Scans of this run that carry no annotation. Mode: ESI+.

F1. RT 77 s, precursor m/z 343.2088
> 255.043: 52
> 240.086: 63
> 219.055: 107
> 218.990: 67
> 213.019: 52
> 206.078: 57
> 192.007: 55
> 184.104: 120
> 183.099: 999
> 181.084: 112
> 154.943: 58
> 144.080: 53
> 135.082: 62
> 109.069: 72

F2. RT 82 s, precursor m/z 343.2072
> 309.148: 69
> 284.220: 71
> 279.037: 133
> 221.034: 71
> 212.125: 69
> 199.060: 124
> 184.104: 209
> 183.141: 101
> 183.100: 999
> 181.084: 131
> 164.095: 69
> 153.093: 92
> 134.008: 73
> 91.035: 73

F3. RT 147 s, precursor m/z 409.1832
> 409.185: 152
> 279.164: 198
> 278.161: 999
> 269.136: 203
> 267.148: 131
> 265.141: 131
> 265.105: 162
> 260.149: 245
> 250.075: 131
> 249.112: 129
> 177.056: 142
> 137.057: 129
> 124.039: 183
> 106.028: 404

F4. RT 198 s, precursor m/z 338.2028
> 336.185: 803
> 319.151: 999
> 247.087: 764
> 220.005: 744
> 211.053: 744
> 193.121: 764
> 186.087: 725
> 181.052: 862
> 177.089: 803
> 171.084: 764
> 153.058: 862
> 123.080: 725
> 105.067: 823
> 85.054: 744

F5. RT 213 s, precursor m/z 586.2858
> 584.394: 76
> 584.286: 73
> 583.376: 177
> 359.151: 74
> 319.091: 58
> 291.157: 64
> 186.082: 70
> 185.077: 131
> 184.073: 999
> 181.051: 93
> 167.071: 66
> 125.088: 58
> 124.999: 76
> 121.063: 84

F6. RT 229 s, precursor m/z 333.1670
> 333.170: 651
> 288.104: 706
> 225.067: 403
> 209.122: 999
> 182.126: 669
> 167.068: 541
> 163.112: 449
> 161.101: 412
> 143.084: 394
> 135.119: 467
> 107.082: 403
> 105.070: 403
> 95.085: 449
> 91.054: 550

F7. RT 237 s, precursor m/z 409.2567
> 409.258: 999
> 407.242: 349
> 390.231: 202
> 245.136: 365
> 231.124: 280
> 227.130: 237
> 177.127: 218
> 149.098: 258
> 139.112: 192
> 135.078: 173
> 125.094: 264
> 123.085: 184
> 119.084: 195
> 109.100: 242

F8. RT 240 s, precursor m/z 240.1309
> 191.023: 38
> 183.036: 51
> 171.029: 36
> 170.070: 40
> 164.081: 47
> 163.075: 97
> 151.114: 42
> 109.063: 61
> 107.070: 40
> 106.037: 137
> 106.009: 37
> 105.033: 999
> 97.083: 37
> 77.038: 117

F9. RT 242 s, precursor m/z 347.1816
> 347.184: 999
> 227.112: 466
> 207.130: 422
> 206.125: 488
> 205.124: 562
> 179.105: 414
> 149.097: 429
> 146.104: 511
> 145.099: 496
> 125.096: 481
> 121.100: 385
> 109.065: 474
> 93.069: 414
> 91.052: 392

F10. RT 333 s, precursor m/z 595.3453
> 595.343: 999
> 593.353: 216
> 593.339: 182
> 435.233: 124
> 409.221: 137
> 227.125: 125
> 211.092: 102
> 209.114: 109
> 193.120: 97
> 189.115: 119
> 179.110: 97
> 169.120: 104
> 135.079: 111
> 125.095: 155

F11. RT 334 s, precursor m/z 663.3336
> 663.333: 999
> 661.382: 82
> 476.236: 109
> 475.231: 196
> 437.214: 130
> 349.203: 59
> 249.110: 223
> 227.128: 161
> 223.133: 57
> 211.095: 94
> 205.121: 61
> 189.116: 94
> 184.073: 72
> 125.094: 70

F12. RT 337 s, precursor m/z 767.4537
> 767.452: 999
> 765.434: 352
> 764.420: 62
> 580.349: 67
> 579.350: 139
> 577.336: 57
> 437.216: 90
> 353.231: 76
> 351.213: 64
> 227.128: 156
> 211.096: 77
> 189.113: 69
> 125.096: 82
> 123.080: 59

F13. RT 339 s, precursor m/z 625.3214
> 625.320: 194
> 623.342: 159
> 623.031: 422
> 622.029: 999
> 558.016: 55
> 541.009: 89
> 540.007: 171
> 477.987: 61
> 437.214: 100
> 393.972: 50
> 289.939: 60
> 227.127: 125
> 211.096: 53
> 189.113: 48

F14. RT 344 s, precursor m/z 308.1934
> 199.117: 49
> 194.125: 154
> 193.122: 999
> 179.104: 49
> 173.043: 54
> 133.100: 68
> 123.042: 184
> 119.083: 61
> 117.074: 47
> 109.094: 67
> 107.085: 67
> 105.069: 46
> 95.088: 61
> 95.051: 64

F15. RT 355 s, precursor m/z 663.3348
> 663.336: 999
> 661.392: 193
> 331.184: 71
> 317.173: 78
> 245.156: 98
> 227.129: 183
> 207.101: 72
> 184.075: 181
> 125.097: 71
> 123.080: 93
> 121.104: 101
> 109.063: 104
> 107.087: 156
> 95.084: 92

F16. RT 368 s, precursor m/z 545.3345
> 527.317: 345
> 401.217: 526
> 383.207: 599
> 371.242: 540
> 357.228: 497
> 245.140: 397
> 228.131: 315
> 227.128: 999
> 213.111: 874
> 189.113: 488
> 175.096: 453
> 157.085: 435
> 125.095: 380
> 97.099: 307

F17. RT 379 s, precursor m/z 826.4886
> 823.507: 89
> 484.370: 125
> 483.367: 454
> 314.274: 255
> 313.274: 628
> 246.142: 110
> 245.139: 999
> 228.131: 101
> 227.129: 784
> 189.113: 302
> 184.075: 111
> 147.079: 87
> 125.097: 113
> 97.099: 89

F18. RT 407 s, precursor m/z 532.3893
> 532.390: 999
> 530.344: 19
> 529.351: 15
> 451.316: 17
> 189.163: 32
> 187.112: 19
> 147.116: 15
> 133.086: 14
> 131.085: 16
> 95.049: 14

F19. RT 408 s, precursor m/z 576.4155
> 576.415: 999
> 573.371: 39
> 479.384: 25
> 413.373: 72
> 395.365: 53
> 363.180: 25
> 335.222: 25
> 319.230: 26
> 313.268: 33
> 271.173: 25
> 227.128: 45
> 175.099: 35
> 133.099: 43
> 133.083: 41

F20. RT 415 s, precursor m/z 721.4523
> 721.452: 999
> 719.429: 621
> 703.431: 146
> 547.347: 157
> 533.341: 199
> 351.214: 151
> 312.363: 179
> 227.126: 446
> 211.093: 192
> 201.154: 157
> 193.128: 140
> 184.071: 313
> 165.094: 142
> 149.093: 162

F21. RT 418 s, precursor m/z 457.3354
> 257.215: 410
> 203.181: 459
> 187.070: 440
> 185.136: 470
> 159.116: 589
> 135.044: 599
> 123.117: 559
> 121.065: 570
> 109.098: 470
> 109.064: 999
> 108.084: 420
> 107.087: 909
> 105.074: 529
> 83.088: 769

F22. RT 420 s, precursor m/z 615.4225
> 615.422: 999
> 613.398: 84
> 613.361: 81
> 393.306: 66
> 317.172: 76
> 313.268: 75
> 305.173: 75
> 271.160: 60
> 209.118: 65
> 161.091: 82
> 153.129: 58
> 149.091: 54
> 109.065: 67
> 89.058: 77

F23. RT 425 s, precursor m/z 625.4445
> 623.031: 423
> 622.030: 999
> 558.017: 69
> 540.005: 197
> 477.989: 121
> 438.340: 93
> 437.341: 240
> 419.329: 112
> 351.960: 80
> 199.150: 84
> 173.134: 81
> 155.143: 93
> 137.131: 82
> 121.102: 74

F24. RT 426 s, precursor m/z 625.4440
> 623.419: 70
> 623.031: 400
> 622.028: 999
> 540.006: 168
> 477.992: 61
> 455.986: 63
> 437.339: 109
> 419.332: 83
> 395.329: 66
> 309.221: 69
> 241.157: 57
> 227.140: 57
> 215.145: 60
> 189.127: 62

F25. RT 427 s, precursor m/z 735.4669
> 735.464: 999
> 733.463: 193
> 732.435: 70
> 717.452: 75
> 547.364: 76
> 507.368: 58
> 437.212: 78
> 391.242: 71
> 312.363: 126
> 310.179: 63
> 273.182: 74
> 227.127: 163
> 226.147: 62
> 184.071: 71

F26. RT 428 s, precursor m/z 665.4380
> 665.434: 999
> 663.444: 321
> 507.357: 84
> 477.333: 166
> 335.178: 93
> 227.125: 107
> 189.112: 91
> 184.072: 350
> 177.126: 85
> 175.074: 78
> 141.096: 94
> 125.095: 90
> 121.103: 84
> 107.085: 87

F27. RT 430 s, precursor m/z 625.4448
> 625.449: 86
> 623.032: 361
> 622.029: 999
> 541.011: 106
> 540.005: 94
> 477.987: 71
> 475.991: 65
> 455.984: 73
> 415.971: 75
> 413.972: 56
> 351.959: 67
> 331.959: 71
> 229.157: 61
> 225.165: 57

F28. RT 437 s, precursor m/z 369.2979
> 369.297: 999
> 349.198: 13
> 343.905: 16
> 268.261: 43
> 225.160: 16
> 151.147: 23
> 147.117: 16
> 143.083: 16
> 135.117: 31
> 123.114: 19
> 121.100: 16
> 113.057: 18
> 99.117: 16
> 97.101: 19

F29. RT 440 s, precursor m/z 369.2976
> 369.297: 999
> 326.272: 130
> 309.320: 149
> 277.250: 158
> 268.265: 534
> 265.072: 172
> 263.208: 153
> 209.070: 125
> 151.022: 144
> 113.078: 149
> 95.047: 153

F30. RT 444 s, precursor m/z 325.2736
> 325.278: 581
> 296.353: 599
> 219.134: 581
> 175.187: 618
> 175.153: 563
> 169.117: 563
> 113.059: 563
> 112.117: 545
> 109.103: 999
> 107.090: 599
> 93.070: 527
> 91.054: 599
> 84.089: 563
> 77.037: 581

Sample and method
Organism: Homo sapiens
Instrument: maXis
This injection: extract: methanol 100%; treatment: immunosuppressant therapy after organ transplant; time: lab visit; method: reverse phase C18, ESI positive, maXis Impact HD; side: Left; clinical group: transplant recipients, chronic illness; material: hand skin swab
Title: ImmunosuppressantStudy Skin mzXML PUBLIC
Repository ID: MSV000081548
